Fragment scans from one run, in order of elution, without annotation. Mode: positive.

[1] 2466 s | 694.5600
184.0720	999
185.0756	280
186.0763	122

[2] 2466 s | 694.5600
184.0070	999
185.0064	329
186.0244	159
637.4866	22
638.4290	124

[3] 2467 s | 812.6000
184.0025	999
184.9790	216
185.9895	57
627.5690	259
671.6252	31
753.5265	100
769.5329	29

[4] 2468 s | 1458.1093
690.6491	21
691.6715	47
692.5703	999
693.2464	23
706.5835	125
716.5761	34
742.6803	39
766.5905	830
767.5767	61
768.6113	31
780.6403	168
875.6503	40
949.6478	94
1399.0787	62

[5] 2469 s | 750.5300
184.0184	31
266.2578	23
267.2502	26
364.2571	750
365.2562	999
366.2521	507
385.2579	198
386.2643	386
387.2637	295
390.2659	33
609.5511	81
731.6093	20
732.5597	357

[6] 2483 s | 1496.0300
692.8042	304
703.6886	328
704.6685	729
706.7121	235
714.4442	117
716.4426	205
718.5634	171
719.5797	122
730.6760	825
732.7050	233
739.1412	160
747.7563	242
748.6367	192
750.6837	174
766.7051	311
778.6555	119
780.7061	919
790.7131	257
791.6289	462
792.7474	999
793.6721	829
804.7194	411
806.7096	533
807.6859	141
949.7665	144
975.6943	750
976.8228	393
1437.1582	373

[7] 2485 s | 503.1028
91.0567	51
149.0435	999
167.0540	315
221.0824	206
239.0926	116
251.0446	41
281.0489	580
299.0593	959
326.9628	91
341.0146	125
344.9732	599
359.0252	248
399.0012	28
415.0329	355

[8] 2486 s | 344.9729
121.0633	62
162.9805	25
165.1083	23
177.2205	22
203.2420	28
233.1401	170
245.2630	45
257.1219	27
269.3268	25
270.2838	38
271.2099	33
274.3149	22
275.2406	54
285.2021	53
286.0807	34
289.2433	178
298.3176	57
299.3134	58
301.2188	55
303.3281	34
309.2657	30
311.2609	40
313.2375	999
327.1308	529
328.1509	80
329.0613	100
330.0569	26
336.7494	38

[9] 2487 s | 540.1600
91.0567	68
149.0436	604
150.0427	159
151.0402	413
167.0540	197
169.0502	138
221.0823	76
223.0778	81
256.2619	112
266.2838	77
281.0487	147
282.0497	155
283.0461	648
284.0464	186
284.2924	138
285.0432	255
299.0594	289
300.0593	242
301.0565	999
302.0573	332
303.0535	389
346.9710	305
347.9719	133
348.9688	292
361.0240	87
363.0191	86
419.0301	137
522.5194	152

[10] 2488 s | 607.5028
197.0963	22
199.1940	22
261.3023	31
265.2315	25
266.2324	24
267.2683	28
277.2087	35
279.2379	829
291.1617	30
309.1947	48
311.2775	21
495.3107	99
533.5351	23
551.3553	999
552.4034	29
589.5258	110

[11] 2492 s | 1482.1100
690.6610	102
692.6616	33
716.5743	710
717.3461	24
730.6000	113
766.5958	999
780.7559	132
790.7057	61
792.5909	178
806.6443	24
899.6779	47
949.6975	68
1423.3064	62

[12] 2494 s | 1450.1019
691.5809	21
692.5974	791
704.6412	49
706.6026	95
716.5891	107
717.6442	92
718.6003	999
719.5569	26
730.6687	23
731.6763	31
732.5663	769
733.6305	99
734.6207	105
744.6447	55
746.5383	174
747.6152	46
748.7053	21
758.5837	505
772.6607	121
875.7275	28
901.7496	34
915.7122	78
929.6753	21
941.7513	90
1391.0741	107

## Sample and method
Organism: Homo sapiens
Mass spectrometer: LTQ Orbitrap Velos
Preparation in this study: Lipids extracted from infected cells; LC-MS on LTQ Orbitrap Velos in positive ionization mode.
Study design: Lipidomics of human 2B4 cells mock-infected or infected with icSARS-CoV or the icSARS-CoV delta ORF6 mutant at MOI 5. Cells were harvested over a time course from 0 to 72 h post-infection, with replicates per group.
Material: cells
Method: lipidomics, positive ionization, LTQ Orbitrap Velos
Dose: MOI 5
Treatment: icSARS-CoV delta ORF6 mutant infection
Time: 48 h post-infection
Strain: 2B4
Data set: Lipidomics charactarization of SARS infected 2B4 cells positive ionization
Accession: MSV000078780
